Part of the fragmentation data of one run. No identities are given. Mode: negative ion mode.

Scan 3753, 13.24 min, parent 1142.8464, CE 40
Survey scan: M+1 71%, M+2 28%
strong (>30%): 115.9193
medium (5-30%): 99.9244 116.9194 158.9747 159.9756
weak (<5%): 116.9270 723.9089

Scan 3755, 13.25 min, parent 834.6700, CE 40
strong (>30%): 78.9576 283.2643 774.6222
medium (5-30%): 80.9617 168.0424 255.2334 311.2957
weak (<5%): 169.0451 508.3388 772.6333 773.6418

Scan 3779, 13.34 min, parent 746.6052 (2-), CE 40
strong (>30%): 283.2649 327.2345 700.5994
medium (5-30%): 322.6441 347.2385 435.0610 667.0759 773.5323 822.3099 844.1902 1008.4562

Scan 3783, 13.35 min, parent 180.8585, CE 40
strong (>30%): 180.8584
medium (5-30%): 92.9923 136.9822 163.8868 164.8952
weak (<5%): 68.9941 79.9558 94.9924 104.9945 108.9895 132.9897 140.9946 160.9850 161.0015

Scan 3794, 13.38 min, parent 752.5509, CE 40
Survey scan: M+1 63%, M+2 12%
strong (>30%): 115.9194
medium (5-30%): 62.9236 69.9764 99.9243 158.9745 166.0272 370.7504 652.1001

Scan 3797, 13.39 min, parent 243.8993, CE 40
strong (>30%): 61.9868
medium (5-30%): 159.8929 197.9059 243.8998

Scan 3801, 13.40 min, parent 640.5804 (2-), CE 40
strong (>30%): 594.5771
medium (5-30%): 100.0923 104.5153 114.5997 148.0131 179.5764 209.8762 234.6790 263.0829 337.3314 658.2505 782.1788 1170.2854 1273.5250

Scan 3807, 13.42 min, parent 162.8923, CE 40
strong (>30%): 162.8926
medium (5-30%): 92.9943 142.9916 145.8896
weak (<5%): 61.9869 68.9943 79.9559 91.0177 94.9927 114.9989 116.9197 118.9915 119.0493 143.0102

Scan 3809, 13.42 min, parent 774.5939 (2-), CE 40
strong (>30%): 309.2797 310.2831 311.2868 774.5936
medium (5-30%): 140.0101 283.2639 284.2672 285.2700 327.2340
weak (<5%): 169.4779 281.2488 481.3138 633.9536

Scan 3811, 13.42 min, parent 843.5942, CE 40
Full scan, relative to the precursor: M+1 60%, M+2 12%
strong (>30%): 115.9194
medium (5-30%): 78.9575 158.9747
weak (<5%): 783.6376

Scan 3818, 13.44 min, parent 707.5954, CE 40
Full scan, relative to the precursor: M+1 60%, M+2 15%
strong (>30%): 61.9868

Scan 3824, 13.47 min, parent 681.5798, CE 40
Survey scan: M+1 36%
strong (>30%): 61.9868

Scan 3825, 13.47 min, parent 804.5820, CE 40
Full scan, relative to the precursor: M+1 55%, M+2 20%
strong (>30%): 115.9194
medium (5-30%): 99.9252 158.9742 281.2503 316.1149 329.2493 513.4293
weak (<5%): 69.9118 78.9575 98.9855 108.0241

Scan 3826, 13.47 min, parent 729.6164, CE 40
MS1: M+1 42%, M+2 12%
strong (>30%): 61.9868 65.5414 73.4856 97.1632 122.1164 608.3950

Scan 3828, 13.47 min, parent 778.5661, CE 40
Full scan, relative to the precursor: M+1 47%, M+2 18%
strong (>30%): 115.9194
medium (5-30%): 61.9868 158.9745
weak (<5%): 74.0558 167.1436 255.2357 676.7067 686.1257

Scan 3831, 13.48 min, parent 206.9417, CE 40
strong (>30%): 164.8947 174.8602
medium (5-30%): 92.9943 116.9943 118.9918 143.0489 160.8854 162.9819 166.9920 186.9983 206.9419
weak (<5%): 75.0016 148.8994 161.8851

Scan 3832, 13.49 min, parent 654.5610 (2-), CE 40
strong (>30%): 104.7811 112.6045 124.7523 428.6652 434.3555 673.5352 1195.7566 1213.7158

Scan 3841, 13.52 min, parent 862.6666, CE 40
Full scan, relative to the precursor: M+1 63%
strong (>30%): 61.9868
medium (5-30%): 78.9576 785.6565

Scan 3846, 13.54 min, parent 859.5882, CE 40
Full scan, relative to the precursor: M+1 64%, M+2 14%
strong (>30%): 115.9194
medium (5-30%): 78.9575 158.9746 168.0421 799.6737
weak (<5%): 99.9242

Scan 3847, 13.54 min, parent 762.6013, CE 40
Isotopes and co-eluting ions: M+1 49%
strong (>30%): 61.9868

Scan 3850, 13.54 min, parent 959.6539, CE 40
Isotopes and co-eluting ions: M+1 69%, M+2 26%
strong (>30%): 115.9194
medium (5-30%): 158.9745

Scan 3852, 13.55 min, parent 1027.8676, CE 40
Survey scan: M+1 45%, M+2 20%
strong (>30%): 115.9195 179.9030 699.6021 981.8518

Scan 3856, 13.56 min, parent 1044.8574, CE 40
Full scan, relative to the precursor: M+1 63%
strong (>30%): 78.9573 115.9195 647.5690
medium (5-30%): 85.0505

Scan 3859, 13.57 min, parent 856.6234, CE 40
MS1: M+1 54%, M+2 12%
strong (>30%): 78.9575 327.2338 856.6241
medium (5-30%): 140.0107 203.7687 283.2432 294.7107 488.5778 517.4407 528.3853 546.3940 767.7546 790.2529 830.5550

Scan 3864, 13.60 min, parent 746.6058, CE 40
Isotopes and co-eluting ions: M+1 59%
strong (>30%): 61.9868

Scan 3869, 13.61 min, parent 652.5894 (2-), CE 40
strong (>30%): 606.5845
medium (5-30%): 93.4895 100.1906 106.2515 127.0417 131.7813 198.1712 246.0498 293.8489 307.2997 335.2979 350.3447 382.5956 471.1079

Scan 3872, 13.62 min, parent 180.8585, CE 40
strong (>30%): 180.8584
medium (5-30%): 79.9558 136.9826 163.8869
weak (<5%): 68.9942 92.9922 94.9925 104.9943 115.9195 132.9897 140.9950 160.9848 161.0010 164.8948

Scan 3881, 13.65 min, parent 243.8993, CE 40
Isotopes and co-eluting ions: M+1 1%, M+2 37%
strong (>30%): 61.9868
medium (5-30%): 197.9058 243.8998
weak (<5%): 159.8929

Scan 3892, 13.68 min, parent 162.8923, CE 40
strong (>30%): 162.8926
medium (5-30%): 92.9943 142.9917 145.8894
weak (<5%): 68.9943 75.0018 79.9557 91.0175 94.9925 114.9987 116.9196 118.9914 119.0127 119.0492

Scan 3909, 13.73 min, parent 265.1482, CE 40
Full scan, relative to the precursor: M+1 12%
strong (>30%): 96.9587 265.1482
medium (5-30%): 178.9920 216.9888 224.9977 244.9845
weak (<5%): 68.9942 176.9963

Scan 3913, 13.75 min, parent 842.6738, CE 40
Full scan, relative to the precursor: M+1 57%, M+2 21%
strong (>30%): 59.0124 71.0122 89.0230 101.0232 115.9194 119.0333 634.6144 796.6682
medium (5-30%): 145.9518 465.2115

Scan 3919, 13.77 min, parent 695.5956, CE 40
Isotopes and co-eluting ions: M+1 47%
strong (>30%): 61.9869

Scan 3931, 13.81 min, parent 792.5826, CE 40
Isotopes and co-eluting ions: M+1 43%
strong (>30%): 115.9193
medium (5-30%): 68.0772 70.0453 76.0883 145.1029 158.1998 158.9752 366.9976 387.9443 425.8628 510.0546 518.1552 535.7665 563.6879

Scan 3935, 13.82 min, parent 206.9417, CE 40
strong (>30%): 164.8946 174.8601
medium (5-30%): 92.9942 116.9945 118.9919 143.0492 160.8854 162.9819 166.9922 186.9985 206.9424
weak (<5%): 68.9941 75.0017 171.8810

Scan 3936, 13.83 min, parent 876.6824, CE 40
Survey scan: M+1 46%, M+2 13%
strong (>30%): 61.9868
medium (5-30%): 78.9575 799.6699

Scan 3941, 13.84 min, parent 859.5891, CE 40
strong (>30%): 78.9575 799.6724
medium (5-30%): 168.0423
weak (<5%): 115.9195

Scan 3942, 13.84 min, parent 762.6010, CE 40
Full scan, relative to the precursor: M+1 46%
strong (>30%): 61.9869

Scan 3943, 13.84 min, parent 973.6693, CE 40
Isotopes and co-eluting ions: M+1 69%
strong (>30%): 115.9194
medium (5-30%): 158.9745

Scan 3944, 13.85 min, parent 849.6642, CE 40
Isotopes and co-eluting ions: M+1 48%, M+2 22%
strong (>30%): 78.9575 799.6713
medium (5-30%): 168.0426

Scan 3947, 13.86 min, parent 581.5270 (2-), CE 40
strong (>30%): 109.1284 128.3937 133.4387 156.9982 186.5754 226.8498 243.9006 297.2924 366.9672 450.4317 535.5211 685.4963 1002.7059 1107.9945

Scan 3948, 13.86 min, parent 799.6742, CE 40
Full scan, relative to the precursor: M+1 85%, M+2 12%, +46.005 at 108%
strong (>30%): 78.9575 799.6722
medium (5-30%): 168.0423

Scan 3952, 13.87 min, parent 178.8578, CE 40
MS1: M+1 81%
strong (>30%): 178.8578
medium (5-30%): 161.8847 162.8924
weak (<5%): 90.9967 92.9944 111.0045 116.9193 130.9917 134.9868 138.9990 149.0884 158.9867 159.0051

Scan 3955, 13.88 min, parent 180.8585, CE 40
strong (>30%): 180.8583
medium (5-30%): 163.8865
weak (<5%): 68.9941 79.9557 92.9923 94.9923 115.9193 132.9895 136.9727 136.9825 140.9953 160.9850 161.0014 164.8950

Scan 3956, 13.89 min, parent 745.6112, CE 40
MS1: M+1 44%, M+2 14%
strong (>30%): 61.9868
medium (5-30%): 218.8569 332.9773 334.7799 612.8229

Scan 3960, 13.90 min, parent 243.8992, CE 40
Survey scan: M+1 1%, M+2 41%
strong (>30%): 61.9868
medium (5-30%): 159.8930 197.9059 243.8999

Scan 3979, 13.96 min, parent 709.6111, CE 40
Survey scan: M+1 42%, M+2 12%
strong (>30%): 61.9868

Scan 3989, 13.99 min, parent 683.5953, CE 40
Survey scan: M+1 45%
strong (>30%): 61.9868

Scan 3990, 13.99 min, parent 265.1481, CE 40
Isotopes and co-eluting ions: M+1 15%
strong (>30%): 96.9587 265.1481
medium (5-30%): 176.9952 216.9898 244.9841
weak (<5%): 79.9556 178.9918 224.9978 245.0051

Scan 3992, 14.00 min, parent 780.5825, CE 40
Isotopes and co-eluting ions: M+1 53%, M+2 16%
strong (>30%): 115.9194
medium (5-30%): 158.9743
weak (<5%): 99.9240

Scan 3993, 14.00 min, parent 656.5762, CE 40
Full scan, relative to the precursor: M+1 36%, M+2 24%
strong (>30%): 59.9261 145.9834 299.8378 306.0162 323.1705 325.3882 507.5560

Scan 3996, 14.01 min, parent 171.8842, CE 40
strong (>30%): 58.0283 61.9868 125.8912 130.0861
medium (5-30%): 112.0754 128.1068 154.0864 171.8847

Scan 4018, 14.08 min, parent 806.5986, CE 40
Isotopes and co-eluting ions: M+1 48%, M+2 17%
strong (>30%): 115.9194
medium (5-30%): 158.9744
weak (<5%): 92.9644 116.9272 129.0942 163.9511 207.1193 347.7981 387.3688 637.6472 756.3466

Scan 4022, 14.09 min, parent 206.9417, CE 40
strong (>30%): 160.8853 164.8946 174.8601
medium (5-30%): 75.0015 92.9943 116.9942 118.9919 143.0490 162.9821 166.9919 186.9986 206.9419
weak (<5%): 68.9942 148.8999

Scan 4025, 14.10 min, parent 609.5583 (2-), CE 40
strong (>30%): 390.7516 563.5547 664.7034 1047.3752

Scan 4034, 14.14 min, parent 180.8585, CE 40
strong (>30%): 180.8584
medium (5-30%): 79.9559 92.9925 136.9825 163.8867 164.8952
weak (<5%): 68.9942 94.9925 115.9194 132.9895 139.0753 140.9947 160.9847 161.0007

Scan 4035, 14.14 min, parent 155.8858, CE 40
strong (>30%): 155.8860
medium (5-30%): 58.0284 84.0440 139.8908
weak (<5%): 51.9402 57.0331 71.0123 85.0279 96.0440 97.0283 112.0758 123.0313

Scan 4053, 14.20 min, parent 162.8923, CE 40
strong (>30%): 162.8926
medium (5-30%): 92.9943 145.8896
weak (<5%): 61.9871 68.9941 69.9740 91.0174 94.9925 114.9983 116.9195 118.9912 142.9915

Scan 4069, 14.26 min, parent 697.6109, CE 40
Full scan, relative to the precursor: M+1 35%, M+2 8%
strong (>30%): 61.9869

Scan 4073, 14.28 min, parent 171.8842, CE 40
strong (>30%): 58.0283 61.9868 125.8912 130.0861
medium (5-30%): 112.0754 128.1068 154.0863
weak (<5%): 171.8835

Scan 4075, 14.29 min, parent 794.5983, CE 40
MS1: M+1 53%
strong (>30%): 115.9194 158.9750
medium (5-30%): 69.9979 100.9319 116.9270 121.1157 401.4142 527.9457

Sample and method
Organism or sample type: Mus musculus
Mass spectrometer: Thermo Q Exactive Plus Orbitrap
Preparation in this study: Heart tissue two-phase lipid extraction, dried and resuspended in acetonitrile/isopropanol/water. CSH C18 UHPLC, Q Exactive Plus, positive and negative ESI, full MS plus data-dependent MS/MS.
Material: heart
Treatment: transverse aortic constriction
Genotype: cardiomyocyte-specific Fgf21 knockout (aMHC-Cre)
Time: 8 weeks post-surgery
Method: negative ion mode, reversed phase C18
Dataset: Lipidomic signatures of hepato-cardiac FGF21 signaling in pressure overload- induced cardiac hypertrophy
